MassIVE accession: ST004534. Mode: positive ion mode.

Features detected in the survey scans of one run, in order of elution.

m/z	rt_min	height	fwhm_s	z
337.293	0.10	9.1e3	6	-
320.116	0.10	7.2e3	7	-
330.315	0.11	2.1e4	6	-
320.330	0.11	8.9e3	6	-
306.004	0.11	6.2e3	4	-
340.234	0.13	7.7e3	6	-
346.285	0.13	5.5e3	6	-
335.126	0.14	7.4e3	8	-
341.195	0.16	9.1e3	9	-
340.918	0.16	7.5e3	5	-
307.201	0.17	1.4e4	4	-
328.203	0.17	6.9e3	6	-
316.047	0.19	6.5e3	4	-
365.320	0.22	5.5e4	9	-
395.367	0.22	5.5e4	9	-
371.315	0.22	5.3e4	9	-
373.295	0.22	4.6e4	9	-
357.392	0.22	4.1e4	9	-
363.288	0.22	3.5e4	9	-
387.347	0.22	3.4e4	9	-
398.944	0.22	3.4e4	9	-
351.308	0.22	3.4e4	9	-
364.315	0.22	3.3e4	9	-
387.238	0.22	3.0e4	9	-
387.403	0.22	2.9e4	9	-
396.295	0.22	2.8e4	9	-
389.343	0.22	2.3e4	9	-
367.301	0.22	2.3e4	6	-
369.263	0.23	4.7e4	9	-
366.161	0.23	4.2e4	9	-
362.268	0.23	3.7e4	9	-
392.217	0.23	3.3e4	9	-
361.035	0.23	3.2e4	9	-
354.136	0.23	3.1e4	9	-
390.322	0.23	3.0e4	9	-
382.210	0.23	2.7e4	9	-
381.145	0.23	2.3e4	9	-
387.295	0.23	2.2e4	9	-
373.271	0.23	1.9e4	9	-
395.229	0.23	1.9e4	8	-
380.314	0.23	1.7e4	7	-
380.387	0.23	1.6e4	9	-
392.254	0.25	4.7e4	9	-
378.298	0.25	4.3e4	9	-
374.327	0.25	4.1e4	9	-
367.322	0.25	3.2e4	6	-
368.281	0.25	2.8e4	9	-
363.155	0.25	2.8e4	9	-
357.263	0.25	2.7e4	9	-
350.205	0.25	2.5e4	9	-
382.343	0.25	2.4e4	9	-
365.172	0.25	2.1e4	9	-
353.157	0.25	2.0e4	9	-
359.244	0.25	2.0e4	9	-
395.215	0.25	1.8e4	9	-
351.214	0.26	4.1e4	9	-
354.299	0.26	4.0e4	8	-
366.225	0.26	3.9e4	9	-
369.200	0.26	3.1e4	9	-
366.323	0.26	2.9e4	9	-
350.342	0.26	2.8e4	9	-
393.241	0.26	2.8e4	8	-
351.178	0.26	2.5e4	9	-
382.405	0.26	2.3e4	9	-
380.177	0.26	2.1e4	9	-
365.194	0.26	2.1e4	9	-
395.387	0.26	2.0e4	9	-
396.457	0.26	2.0e4	7	-
373.128	0.26	1.5e4	7	-
394.367	0.27	5.3e4	9	-
388.282	0.27	5.0e4	9	-
391.342	0.27	4.6e4	9	-
357.067	0.27	4.6e4	9	-
367.174	0.27	3.9e4	9	-
362.958	0.27	3.7e4	9	-
373.224	0.27	3.5e4	9	-
385.258	0.27	3.5e4	9	-
353.352	0.27	3.3e4	9	-
397.308	0.27	3.0e4	9	-
375.323	0.27	2.8e4	9	-
351.001	0.27	2.7e4	9	-
386.908	0.27	2.7e4	9	-
357.277	0.27	2.6e4	9	-
355.320	0.27	2.4e4	9	-
399.148	0.27	2.0e4	8	-
397.367	0.27	1.9e4	9	-
383.350	0.27	1.9e4	9	-
391.300	0.28	5.3e4	9	-
373.196	0.28	4.7e4	9	-
353.194	0.28	3.8e4	9	-
382.368	0.28	3.5e4	9	-
376.185	0.28	3.2e4	6	-
352.233	0.28	3.1e4	9	-
369.123	0.28	2.3e4	9	-
351.152	0.28	2.1e4	6	-
369.165	0.28	2.0e4	9	-
367.268	0.28	1.9e4	6	-
358.414	0.28	1.2e4	6	-
362.223	0.29	5.2e4	9	-
394.174	0.29	5.1e4	9	-
355.341	0.29	5.1e4	9	-
396.420	0.29	4.6e4	9	-
381.226	0.29	3.7e4	9	-
384.207	0.29	3.5e4	9	-
363.251	0.29	3.1e4	9	-
355.184	0.29	2.8e4	9	-
371.279	0.29	2.6e4	9	-
387.326	0.29	2.5e4	9	-
387.134	0.29	2.4e4	9	-
388.183	0.29	2.3e4	9	-
393.164	0.29	2.0e4	6	-
379.247	0.29	2.0e4	9	-
359.183	0.29	1.9e4	5	-
378.322	0.29	1.8e4	9	-
393.225	0.29	1.8e4	9	-
373.260	0.29	1.6e4	9	-
365.303	0.30	4.9e4	9	-
375.275	0.30	4.2e4	9	-
379.354	0.30	4.1e4	9	-
395.313	0.30	4.0e4	9	-
395.332	0.30	3.5e4	9	-
387.193	0.30	3.3e4	9	-
388.221	0.30	2.6e4	9	-
364.357	0.30	2.5e4	9	-
390.201	0.30	2.0e4	9	-
389.231	0.30	2.0e4	9	-
357.327	0.30	2.0e4	9	-
354.189	0.30	1.9e4	7	-
377.168	0.32	4.8e4	9	-
389.047	0.32	3.6e4	9	-
388.394	0.32	3.5e4	9	-
376.164	0.32	2.5e4	4	-
354.093	0.32	2.3e4	9	-
372.286	0.32	2.3e4	9	-
387.362	0.32	2.2e4	9	-
367.154	0.32	2.2e4	9	-
398.362	0.32	2.1e4	9	-
356.316	0.32	2.1e4	9	-
398.187	0.32	1.7e4	4	-
371.206	0.32	1.5e4	9	-
359.206	0.33	4.1e4	9	-
373.312	0.33	4.0e4	9	-
352.307	0.33	3.3e4	9	-
364.283	0.33	2.8e4	9	-
382.268	0.33	2.6e4	4	-
383.242	0.33	2.4e4	9	-
374.340	0.33	2.3e4	9	-
353.340	0.33	2.3e4	9	-
396.346	0.33	2.2e4	9	-
359.285	0.33	2.1e4	9	-
378.727	0.33	1.9e4	8	-
351.227	0.33	1.9e4	9	-
390.170	0.33	1.4e4	6	-
373.350	0.34	5.1e4	9	-
394.192	0.34	3.7e4	9	-
374.250	0.34	3.6e4	9	-
367.303	0.34	3.5e4	8	-
360.839	0.34	3.3e4	9	-
394.213	0.34	2.9e4	9	-
351.193	0.34	2.6e4	9	-
398.400	0.34	2.6e4	9	-
386.205	0.34	1.5e4	3	-
392.234	0.35	5.2e4	9	-
367.066	0.35	4.9e4	9	-
381.254	0.35	4.7e4	9	-
365.136	0.35	3.7e4	9	-
381.163	0.35	3.5e4	9	-
375.347	0.35	2.5e4	9	-
385.271	0.35	2.0e4	9	-
438.380	0.40	3.5e3	3	-
403.139	0.41	1.1e4	9	-
402.254	0.42	8.5e3	9	-
436.241	0.42	4.7e3	9	-
400.291	0.42	4.5e3	8	-
418.390	0.42	3.4e3	4	-
416.374	0.44	1.6e4	9	-
414.184	0.44	1.1e4	9	-
414.306	0.44	5.3e3	8	-
425.304	0.44	4.6e3	9	-
433.149	0.44	4.3e3	7	-
408.246	0.44	4.0e3	4	-
443.333	0.45	2.0e4	9	-
420.333	0.45	9.6e3	9	-
439.357	0.45	9.3e3	9	-
447.848	0.45	8.2e3	9	-
408.229	0.45	7.3e3	9	-
400.415	0.45	7.2e3	9	-
421.328	0.45	6.7e3	7	-
403.247	0.45	5.4e3	4	-
423.431	0.45	5.0e3	3	-
406.307	0.45	4.9e3	8	-
411.327	0.45	4.5e3	4	-
411.363	0.46	1.5e4	9	-
417.284	0.46	1.0e4	9	-
405.188	0.46	9.7e3	9	-
410.472	0.46	8.2e3	9	-
404.205	0.46	5.1e3	7	-
435.198	0.46	5.0e3	9	-
436.340	0.46	4.2e3	4	-
424.342	0.47	3.8e4	9	1
